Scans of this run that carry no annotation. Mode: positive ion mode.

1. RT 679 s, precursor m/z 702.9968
(90.9787,9) (99.0762,9) (119.0874,12) (158.9625,58) (160.9665,8) (174.9393,8) (175.1078,8) (178.9285,14) (226.9498,100) (228.9969,9) (259.0277,8) (362.9264,44) (424.7630,9) (430.9136,95) (431.9200,23) (498.9024,21) (500.9016,8) (566.8918,14) (567.1336,8) (567.8958,8) (568.8909,9) (616.5138,9) (634.8806,8) (659.4086,8) (669.4543,9) (669.9651,9) (673.4386,9) (700.5011,9)

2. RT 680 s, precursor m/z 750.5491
(158.9647,7) (187.1097,4) (226.9507,4) (282.0499,4) (345.2245,4) (357.1506,4) (362.9233,9) (379.9134,4) (430.9075,5) (439.3854,4) (494.5689,6) (545.1616,4) (617.4579,4) (632.4422,4) (653.3109,4) (655.3147,8) (669.9675,4) (673.5936,4) (693.2218,4) (693.3587,7) (696.3612,5) (709.3777,100) (709.5667,4) (710.3812,35) (711.3824,36) (712.3800,16) (746.8605,4) (747.8489,6)

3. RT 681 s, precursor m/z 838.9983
(132.9828,9) (156.9444,8) (158.9612,7) (165.0160,7) (173.0098,8) (200.9479,7) (203.0297,7) (226.9500,100) (251.1199,7) (251.1546,6) (264.0706,7) (317.0988,6) (333.8132,7) (339.1867,8) (362.9283,17) (363.9403,6) (430.9129,16) (463.8609,6) (498.8955,14) (566.8821,26) (568.9019,9) (634.8743,36) (635.8641,9) (700.8182,10) (702.8644,40) (719.4852,7) (770.8499,8) (835.6432,10)

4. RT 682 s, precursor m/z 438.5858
(153.1238,36) (158.9730,32) (186.2152,33) (197.1300,27) (214.1870,36) (214.2492,100) (225.9474,30) (226.9477,31) (286.3105,30) (306.9370,29) (308.1585,28) (354.7552,42) (370.1938,26) (371.1609,59) (372.1623,20) (374.1713,31) (413.7977,26) (421.2513,34) (435.2696,25) (436.3123,26) (436.3643,26)

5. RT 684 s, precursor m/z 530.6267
(90.9731,11) (158.9645,29) (158.9907,16) (193.1217,12) (224.1981,13) (226.9521,100) (227.9503,11) (227.9713,11) (254.7730,11) (284.8109,14) (299.9798,11) (326.8694,13) (354.9655,12) (362.9345,10) (372.7755,11) (404.1795,16) (451.7821,13) (452.3998,13) (465.7670,12) (467.3230,14) (481.2826,11) (496.3168,9) (528.4166,14) (528.5471,22)

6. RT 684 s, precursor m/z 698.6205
(158.9621,35) (184.8952,9) (197.0743,9) (218.9180,8) (226.8789,8) (226.9505,100) (278.8275,8) (302.2174,9) (311.2940,24) (313.3226,9) (354.8926,8) (362.9245,12) (386.3761,9) (417.7422,10) (429.9099,9) (430.9146,78) (490.7854,11) (494.1329,8) (521.5905,10) (553.3613,9) (566.8898,65) (568.5663,8) (626.8301,11) (630.5225,8) (634.8872,10) (669.4842,9) (695.6401,8) (696.6474,30)

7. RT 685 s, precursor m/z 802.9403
(115.1166,11) (116.1180,11) (121.0632,13) (126.9196,9) (150.1368,10) (158.9635,25) (226.9516,100) (355.9222,11) (362.9271,39) (399.2456,10) (401.9301,9) (404.9200,10) (430.9145,13) (445.2579,9) (459.3085,11) (498.8995,20) (501.3164,9) (514.8812,9) (530.8255,10) (534.3021,11) (608.8989,11) (634.8766,10) (698.8403,13) (700.7144,10) (732.6431,26) (733.6539,29) (799.5712,11) (800.8829,10)

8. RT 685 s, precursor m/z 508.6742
(99.0843,26) (133.9857,27) (137.1485,27) (158.9615,58) (192.8923,27) (226.9509,100) (228.2390,44) (230.9226,26) (256.2638,93) (257.2600,35) (270.3136,37) (284.2943,38) (298.3140,33) (302.9965,32) (317.3372,27) (371.1560,62) (393.3469,27) (424.0708,31) (439.1451,49) (440.8807,31) (448.7462,28) (463.8280,31) (464.5268,37) (475.2943,34) (505.5517,36) (506.3093,33) (506.5481,36) (506.8123,28)

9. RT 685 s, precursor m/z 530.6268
(137.0436,18) (158.9616,38) (226.9503,100) (227.9444,18) (303.1455,20) (305.2906,25) (306.8678,16) (341.3352,18) (362.9197,44) (389.2293,20) (393.2009,21) (465.2391,18) (487.1552,17) (489.2483,23) (489.4155,17) (495.3316,17)

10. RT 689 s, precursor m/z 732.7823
(149.0968,13) (158.9651,35) (216.9152,12) (226.9498,100) (227.9524,10) (231.0970,13) (242.9220,11) (285.0449,10) (294.9391,16) (312.0334,10) (337.1880,10) (362.9239,45) (420.9029,10) (430.9109,53) (442.0119,9) (442.3592,13) (496.5581,10) (498.9012,21) (566.8896,20) (662.4969,9) (692.9841,12) (698.4730,34) (698.8060,10) (698.9784,18) (699.9730,10) (700.5010,9) (729.6349,14) (730.3931,9)

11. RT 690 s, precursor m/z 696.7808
(127.1440,21) (147.1284,26) (158.9692,26) (214.1553,30) (226.9528,60) (288.9366,24) (291.1804,25) (294.9449,40) (299.9145,23) (311.2933,100) (312.2945,66) (313.1890,22) (313.3193,31) (357.1512,24) (362.9270,23) (372.2227,26) (406.9531,22) (429.3285,22) (430.9134,28) (490.8607,24) (493.1472,25) (551.2197,23) (626.4270,20) (627.5482,20) (689.0219,20) (693.6212,22) (694.4600,22) (694.5763,20)

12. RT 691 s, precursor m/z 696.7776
(132.9860,26) (158.9588,39) (181.0895,45) (184.8825,30) (192.1062,28) (208.9490,26) (226.9523,61) (243.9456,37) (249.1581,30) (255.2063,26) (310.9052,28) (311.2952,100) (312.2984,42) (333.2448,26) (354.8884,27) (362.9291,82) (413.2738,32) (453.2742,26) (492.7205,29) (493.1535,31) (525.8374,32) (558.8405,27) (586.9559,26) (616.4036,27) (616.7001,42) (693.4431,29) (693.5003,34) (694.3824,29)

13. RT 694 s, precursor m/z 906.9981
(115.0740,9) (158.9628,23) (177.1259,9) (226.9503,100) (227.9565,11) (281.0687,10) (294.9371,13) (362.9252,62) (363.9037,10) (364.8952,9) (385.1883,10) (402.7968,10) (430.9088,33) (432.9265,11) (498.9064,15) (522.5914,13) (557.0710,9) (566.8845,10) (606.0008,10) (606.7800,10) (634.8814,36) (661.3022,9) (702.8583,20) (721.4800,9) (765.0253,10) (770.8508,29) (808.3181,10) (838.8549,16)

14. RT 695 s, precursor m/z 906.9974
(90.9749,8) (134.0776,9) (158.9604,19) (226.8096,8) (226.9491,100) (227.9547,24) (362.9257,19) (371.1821,8) (430.9153,53) (432.9152,13) (440.1447,9) (477.4524,9) (498.8983,32) (566.8814,11) (568.8793,8) (634.8763,52) (635.8931,17) (636.8857,11) (702.8683,31) (717.5120,10) (757.5284,8) (759.8635,8) (770.8481,51) (838.8319,21) (878.6805,10) (886.2416,8) (889.9542,8) (902.6504,8)

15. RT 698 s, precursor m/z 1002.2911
(90.9730,7) (226.9492,42) (294.9462,8) (308.9556,7) (329.1505,9) (362.9275,8) (430.9100,14) (438.5057,7) (456.8485,11) (494.5621,100) (495.5697,42) (496.5742,15) (498.8683,10) (498.8994,9) (508.5333,9) (524.7855,7) (528.8279,6) (540.8860,7) (586.7599,8) (670.2482,8) (687.5068,8) (702.8432,8) (775.1797,7) (832.3922,8) (838.8386,10) (902.8124,7) (940.9006,8) (955.1897,7)

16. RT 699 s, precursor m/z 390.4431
(166.0841,75) (226.9513,90) (239.7848,71) (252.8769,96) (275.8778,90) (325.2414,88) (326.1824,90) (349.0549,69) (349.1813,88) (350.1861,82) (366.9465,100) (368.0758,78) (388.3986,92)

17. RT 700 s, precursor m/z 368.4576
(72.9156,18) (129.1466,22) (130.1590,58) (169.2070,17) (170.1506,23) (184.8859,49) (200.1988,18) (247.2878,25) (252.8740,17) (256.2686,45) (257.2606,25) (282.2808,21) (282.3163,18) (301.1770,19) (312.3239,100) (313.3260,55) (325.0621,19) (325.1841,23) (340.3540,18) (361.8183,20) (362.9245,28)

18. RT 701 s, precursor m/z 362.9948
(90.9730,3) (90.9863,3) (136.8361,3) (139.1058,3) (145.0907,3) (149.0242,3) (156.9146,3) (158.9002,2) (158.9627,54) (159.9646,5) (169.0878,4) (204.1830,3) (226.8786,3) (226.9512,100) (227.9528,8) (228.1543,2) (252.8766,3) (253.1045,2) (265.2395,2) (277.2079,3) (292.9551,3) (295.9978,3) (309.2878,3) (342.7699,4) (348.0811,3) (360.3128,2) (361.1457,3) (361.2315,13)

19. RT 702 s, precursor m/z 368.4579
(64.9820,32) (103.8893,40) (130.1752,29) (131.1558,21) (135.0518,28) (142.0860,32) (165.8916,24) (168.1691,36) (170.1166,27) (184.8857,30) (225.1583,29) (256.2591,100) (273.1737,26) (301.1856,35) (311.0928,32) (312.3245,51) (313.3257,57) (328.6595,28) (349.1549,25) (355.7040,29)

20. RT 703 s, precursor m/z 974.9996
(158.9628,16) (208.9505,10) (226.9505,100) (227.9598,11) (243.9409,14) (294.9361,23) (362.9251,42) (366.9155,11) (426.9145,10) (430.9117,39) (438.5026,12) (439.5310,11) (468.5749,14) (494.5668,22) (498.9001,17) (515.1828,19) (522.6127,12) (566.8976,17) (634.8724,12) (702.8607,43) (703.8588,17) (725.4014,11) (727.3161,13) (838.8369,30) (906.8089,11) (906.9660,10) (957.4966,10) (970.7695,11)

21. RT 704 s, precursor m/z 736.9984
(118.9093,9) (158.9609,22) (200.9509,10) (212.9014,10) (226.9513,100) (227.9482,10) (230.9855,11) (337.2435,10) (362.9249,30) (363.9394,11) (380.2506,10) (421.2549,12) (430.9113,69) (431.9186,13) (444.3421,9) (494.5632,30) (495.5659,10) (498.8940,22) (517.3442,10) (558.8792,11) (566.8936,21) (634.8920,14) (695.5653,9) (702.8612,12) (733.5242,47) (733.6428,13) (733.7029,11) (734.5264,34)

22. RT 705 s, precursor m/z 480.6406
(170.1864,63) (184.8864,69) (214.1369,62) (228.2320,53) (256.2672,57) (260.2841,57) (268.2911,74) (313.1771,54) (342.9756,60) (365.9740,60) (377.2949,53) (381.3568,66) (387.8156,57) (413.3272,68) (457.3004,63) (463.5090,53) (477.2939,51) (477.4077,100) (478.3640,53) (478.8087,53)

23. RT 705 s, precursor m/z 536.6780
(129.9820,27) (158.9676,29) (185.1084,30) (213.1102,35) (222.2765,33) (245.1106,33) (253.2719,30) (254.2808,27) (270.3257,35) (284.2934,54) (312.9377,29) (327.3506,36) (338.3293,28) (340.3492,28) (378.3199,30) (398.9540,28) (447.7711,58) (455.7880,35) (466.8236,38) (480.5042,37) (494.1577,32) (494.5288,100) (495.5212,60) (498.9692,30) (500.7846,32) (533.3209,49) (533.8326,31) (534.3378,29)

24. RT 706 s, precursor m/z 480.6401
(101.0208,77) (128.9519,68) (158.9678,75) (168.9790,65) (200.8973,72) (205.1163,72) (226.9553,60) (254.2803,86) (258.2721,65) (267.2916,95) (270.3096,72) (277.9072,82) (282.2835,65) (282.3237,93) (343.2229,77) (351.3148,82) (371.1647,60) (413.2516,53) (441.3309,91) (465.4610,67) (471.8111,65) (477.3516,100) (477.4168,67) (477.7865,61) (478.2782,61) (478.3347,72) (478.3739,88)

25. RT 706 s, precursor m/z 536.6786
(122.0921,35) (130.1592,39) (158.9603,38) (200.9480,35) (220.0453,42) (226.9515,51) (235.2209,41) (253.8838,41) (254.2739,48) (264.2679,41) (273.2163,44) (282.3050,41) (284.2921,64) (303.3110,37) (320.8699,36) (361.2462,35) (380.3358,39) (471.7895,68) (483.5305,42) (492.1608,48) (492.5399,35) (494.3618,45) (494.5286,100) (499.8999,38) (508.5596,45) (520.5991,48) (533.3261,60) (534.8254,49)

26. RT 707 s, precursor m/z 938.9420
(158.9653,9) (209.0137,10) (216.9156,10) (226.9493,100) (227.9521,8) (291.1863,10) (329.1068,11) (362.9224,25) (397.2352,9) (430.9126,25) (449.2678,8) (498.8923,19) (511.7914,8) (532.2880,11) (553.2384,8) (566.8813,19) (634.8682,15) (675.1431,9) (684.5036,9) (692.9485,9) (702.8702,11) (733.5308,9) (770.8485,22) (838.8292,9) (847.7511,8) (851.7771,9) (886.2410,9) (936.4911,10)

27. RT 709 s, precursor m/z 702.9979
(149.0958,8) (158.9640,49) (162.0450,8) (163.0904,8) (226.9513,100) (294.9371,8) (298.9066,8) (336.8296,8) (359.2208,8) (362.9268,37) (363.9245,10) (401.3502,9) (430.8496,8) (430.9164,100) (498.9004,30) (566.6116,8) (566.8925,16) (567.8988,8) (634.8826,14) (638.8890,11) (669.4777,11) (669.9740,9) (698.9874,16) (699.5021,26) (699.9987,8) (700.4920,8) (701.3969,8) (701.4440,9)

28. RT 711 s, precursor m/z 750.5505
(158.9593,8) (226.9492,25) (242.9237,8) (243.9359,12) (248.0935,8) (253.8724,8) (281.9073,8) (313.2425,9) (362.9250,11) (394.3352,10) (432.9286,9) (459.8645,8) (494.5634,18) (498.3547,10) (549.0505,12) (616.9907,12) (624.9898,9) (661.0168,9) (686.4506,8) (693.3416,9) (709.3823,100) (710.3773,77) (711.3843,49) (712.3840,35) (747.5320,14) (747.7101,11) (748.7172,8) (748.9350,10)

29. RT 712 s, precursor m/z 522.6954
(180.0378,16) (184.8879,17) (205.0400,17) (216.9235,18) (226.2580,22) (226.9477,26) (270.3161,24) (270.9799,18) (272.2803,19) (320.8640,43) (343.1649,16) (362.9229,28) (371.8810,19) (385.1760,29) (388.8518,35) (464.5412,22) (465.5322,17) (475.3810,19) (480.5171,23) (482.3836,21) (483.3758,23) (494.5358,18) (496.2367,16) (519.3434,17) (519.4172,24) (519.5585,29) (520.5355,22) (520.5822,100)

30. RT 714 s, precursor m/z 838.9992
(158.9670,20) (158.9908,4) (226.9514,100) (227.9535,4) (291.1871,5) (294.9380,11) (301.2048,4) (362.9281,12) (409.3291,5) (413.0579,5) (430.9106,30) (431.9404,6) (441.9302,4) (494.5978,4) (498.8994,6) (500.8935,5) (563.0945,4) (566.8911,25) (634.8807,8) (645.4415,5) (698.4830,5) (701.6265,5) (702.8630,27) (704.8686,5) (706.6274,9) (770.8413,12) (772.9655,4) (836.5944,5)

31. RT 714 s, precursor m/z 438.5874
(158.9613,21) (183.0948,21) (226.9518,47) (253.1557,20) (259.9610,20) (282.2744,21) (357.2039,21) (371.1650,100) (394.3965,23) (395.4178,22) (396.0592,20) (401.2524,23) (423.0306,23) (423.2311,22) (432.8158,26)

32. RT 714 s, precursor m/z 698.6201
(158.9618,22) (178.0461,7) (226.9516,100) (260.8441,8) (273.1809,6) (284.3344,6) (287.2107,6) (294.9304,10) (297.2014,6) (307.1119,5) (311.2928,19) (312.2926,9) (313.2983,6) (334.2470,5) (362.9261,9) (409.7842,7) (430.9149,44) (498.8987,15) (566.8930,26) (577.3411,6) (634.8713,6) (634.9481,6) (653.4443,5) (670.9064,7) (695.3926,6) (695.4883,5) (695.6301,6) (696.6530,31)

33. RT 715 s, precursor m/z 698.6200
(101.9973,8) (141.0370,6) (158.9619,11) (193.1516,6) (226.9505,100) (226.9914,6) (227.0973,8) (294.9357,10) (297.0256,6) (311.2922,70) (312.2994,16) (339.3223,7) (362.9253,23) (388.8357,7) (404.9070,6) (425.1317,6) (430.9098,55) (485.3408,6) (498.9028,14) (562.4413,6) (566.8875,54) (634.8738,9) (635.8669,6) (679.4573,6) (683.9517,7) (694.6940,6) (696.6471,28) (696.7780,6)

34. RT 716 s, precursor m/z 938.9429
(158.9604,11) (216.9214,7) (218.9250,7) (226.9521,100) (289.1117,9) (298.9700,9) (309.0111,8) (312.3117,9) (332.9084,7) (362.9228,16) (419.2680,8) (430.9107,24) (473.0655,8) (494.5609,17) (494.5919,13) (495.1984,8) (496.2397,8) (498.9086,18) (522.2562,10) (554.3670,9) (556.1865,8) (566.8859,12) (634.8781,9) (702.8668,9) (707.6504,8) (770.8524,9) (874.8085,9) (936.5655,13)

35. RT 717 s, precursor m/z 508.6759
(99.0979,75) (146.8217,72) (159.9681,56) (219.2609,54) (226.2525,60) (235.1355,64) (240.2686,57) (256.2663,96) (268.2980,60) (284.2900,90) (308.8888,54) (356.3873,71) (358.2946,68) (363.0111,68) (371.1705,64) (373.2361,56) (373.9131,62) (385.1911,68) (391.4656,53) (424.6807,75) (439.1723,68) (439.2213,57) (457.4118,65) (467.4383,74) (506.2870,65) (506.5233,83) (506.5627,100) (506.6812,82)

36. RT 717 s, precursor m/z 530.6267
(158.9628,33) (175.9567,9) (226.9494,100) (339.0367,11) (341.7941,8) (343.1346,9) (353.8484,11) (362.9247,9) (376.9786,11) (430.9079,8) (506.2020,13) (516.5886,9) (528.5062,9) (528.5504,13)

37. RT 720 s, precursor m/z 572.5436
(158.9610,11) (226.9513,9) (259.0758,8) (311.9290,7) (331.1936,7) (368.2437,7) (371.1674,9) (372.1591,7) (397.3044,31) (398.3024,20) (412.3327,48) (413.3318,13) (414.3418,10) (427.3165,21) (428.3100,13) (429.3155,9) (444.3140,27) (507.3717,8) (511.4102,100) (512.4176,26) (513.4185,24) (530.5307,11) (531.5270,8) (536.2814,7) (570.3278,7) (570.5797,8) (570.7413,7) (570.8221,7)

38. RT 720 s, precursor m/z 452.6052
(144.9278,62) (163.0689,73) (184.8842,100) (189.9899,66) (202.2424,64) (226.9477,74) (297.8360,54) (313.8087,54) (337.8434,49) (362.9243,47) (384.3053,50) (385.1767,53) (409.2158,59) (417.4491,47) (450.2644,58)

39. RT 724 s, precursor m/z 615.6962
(136.1106,57) (158.9630,52) (194.0766,60) (205.1164,46) (216.9274,78) (226.9475,98) (228.9515,86) (229.0719,48) (243.9415,71) (254.9726,49) (277.1754,43) (324.1328,47) (343.1235,54) (379.9324,54) (388.4082,48) (412.3331,51) (425.1277,53) (500.5092,48) (512.6068,53) (528.8821,43) (551.5781,43) (571.4125,43) (582.3952,43) (583.3941,64) (611.9242,100) (612.4462,48) (612.9459,72) (613.3503,45)

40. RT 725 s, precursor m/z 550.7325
(99.8740,43) (108.0187,50) (108.0580,45) (135.0031,31) (207.1020,35) (212.1036,43) (227.1993,31) (231.1398,35) (242.2406,34) (259.0243,47) (270.3031,33) (294.9304,31) (362.9238,67) (370.1168,34) (441.3185,36) (449.3817,31) (469.9327,40) (507.1201,35) (507.4109,35) (508.5412,100) (509.5494,90) (520.8353,36) (534.5034,37) (534.5891,54) (547.8543,38) (548.6038,56) (548.8333,40) (550.7371,34)

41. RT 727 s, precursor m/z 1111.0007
(158.9638,15) (160.9664,8) (226.9483,100) (227.9530,8) (242.9257,7) (295.9328,7) (319.2361,9) (362.9243,60) (378.8938,7) (430.9125,43) (465.2168,9) (498.9023,16) (558.5597,8) (566.8882,12) (634.8672,8) (659.1785,8) (770.8560,22) (782.2599,8) (789.9990,11) (838.8385,10) (949.3185,9) (956.6906,8) (974.7994,16) (982.9610,10) (1008.8162,7) (1042.7961,11) (1043.3398,10) (1065.7969,8)

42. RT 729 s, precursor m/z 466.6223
(128.9586,54) (158.9585,90) (184.1780,74) (221.1151,58) (226.0726,57) (226.9486,57) (242.2186,61) (242.2775,65) (252.0952,57) (252.8667,53) (265.9557,61) (307.1875,71) (362.9214,100) (393.1877,63) (396.1726,65) (396.9533,64) (399.2563,57) (422.1821,58) (430.9247,57) (437.8757,74) (462.4815,64) (463.2736,58) (463.7663,61) (464.3642,61)

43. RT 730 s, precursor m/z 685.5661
(226.9516,100) (429.0818,41) (430.9082,46)

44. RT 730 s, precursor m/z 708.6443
(133.0638,10) (160.9695,10) (181.0784,16) (199.1166,10) (226.9495,21) (237.0445,12) (271.0148,10) (362.9256,16) (371.1605,11) (383.1424,14) (439.2026,22) (440.2024,16) (495.2676,100) (496.2677,70) (551.3242,68) (552.3353,33) (553.3392,10) (560.8922,12) (577.0838,10) (607.3906,28) (608.3972,12) (663.4564,84) (664.4533,61) (665.4866,12) (705.4569,15) (706.1409,17) (706.4344,11) (706.6397,17)

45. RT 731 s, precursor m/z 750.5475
(158.9599,2) (226.9516,4) (604.9844,2) (685.4378,18) (686.4418,10) (693.3532,7) (694.3616,2) (696.3604,2) (709.3813,100) (710.3844,50) (710.9251,2) (711.3838,59) (712.3863,22) (713.3895,5) (715.7263,2)

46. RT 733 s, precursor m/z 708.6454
(226.9507,2) (439.2026,17) (440.2060,3) (495.2657,55) (496.2679,22) (497.2756,4) (551.3280,30) (552.3283,12) (553.3397,2) (607.3922,10) (608.3981,5) (663.4550,100) (664.4581,55) (665.4642,9) (705.1193,2) (705.4321,3) (705.4756,3) (706.4257,2)

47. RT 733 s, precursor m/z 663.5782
(129.0723,14) (130.1552,12) (158.9658,11) (226.9502,40) (253.8722,11) (294.9351,11) (309.2714,17) (362.9367,15) (363.1701,25) (363.9421,14) (383.1411,37) (384.1588,11) (430.9169,20) (439.2044,100) (440.2053,42) (441.2032,14) (449.9196,11) (495.2639,95) (496.2698,30) (497.2683,11) (498.2877,11) (592.8513,13) (607.1238,11) (607.3906,32) (608.3981,30) (651.0971,11) (661.3336,11) (661.4434,14)

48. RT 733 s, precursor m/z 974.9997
(172.9816,11) (194.1273,9) (226.9528,100) (228.9554,9) (308.1176,9) (308.2468,9) (309.1278,26) (313.2244,9) (362.9257,47) (430.9158,41) (431.9267,14) (455.1775,9) (465.2098,15) (498.8987,13) (534.1790,9) (543.1996,9) (566.8929,12) (567.9005,11) (592.8126,11) (634.8782,11) (685.4374,17) (686.4465,9) (702.8698,35) (770.8494,20) (838.3076,9) (838.8427,24) (840.8389,11) (971.9146,10)

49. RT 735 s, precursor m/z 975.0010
(158.9671,26) (200.9604,11) (226.9500,100) (227.9608,10) (276.9408,13) (294.9385,16) (309.1311,24) (310.1797,13) (311.2074,11) (311.2618,9) (313.1686,15) (315.1050,10) (315.2306,9) (362.9260,26) (372.1737,9) (430.9125,35) (431.9313,9) (685.4409,17) (687.4573,9) (702.8687,39) (703.8664,10) (770.8629,19) (838.8300,22) (865.9185,13) (906.8470,14) (908.7754,10) (909.8076,10) (972.5458,12)

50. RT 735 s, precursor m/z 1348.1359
(226.9489,4) (362.9225,6) (430.9184,5) (550.2590,3) (592.8035,3) (605.4878,3) (608.9450,3) (685.4336,100) (685.6002,6) (685.7522,3) (686.4354,47) (686.5522,3) (687.4438,11) (688.4390,4) (689.8074,3) (702.3928,3) (702.8638,3) (703.4498,4) (706.6238,3) (741.8719,3) (771.8509,3) (808.6027,3) (868.9312,3) (1178.7799,3) (1210.7052,3) (1254.0951,3) (1321.6573,3) (1333.0912,3)

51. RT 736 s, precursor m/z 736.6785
(158.9616,31) (184.2006,8) (226.9499,100) (227.1551,8) (236.9065,8) (242.9171,14) (263.0861,11) (333.1893,8) (352.8321,8) (354.2352,10) (362.9311,12) (394.2635,9) (420.9174,8) (430.9126,56) (431.0996,11) (431.9116,9) (495.5591,14) (498.9022,15) (512.8248,8) (515.2793,10) (528.8245,10) (568.8899,9) (634.8734,9) (664.4432,9) (691.5216,10) (732.8246,8) (733.5389,12) (734.5379,10)

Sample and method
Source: Cyanobacteria
MS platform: maXis
Preparation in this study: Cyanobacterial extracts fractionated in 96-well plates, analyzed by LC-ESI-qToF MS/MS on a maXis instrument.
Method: LC-ESI-qToF MS/MS, maXis
Data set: Cyanobacteria
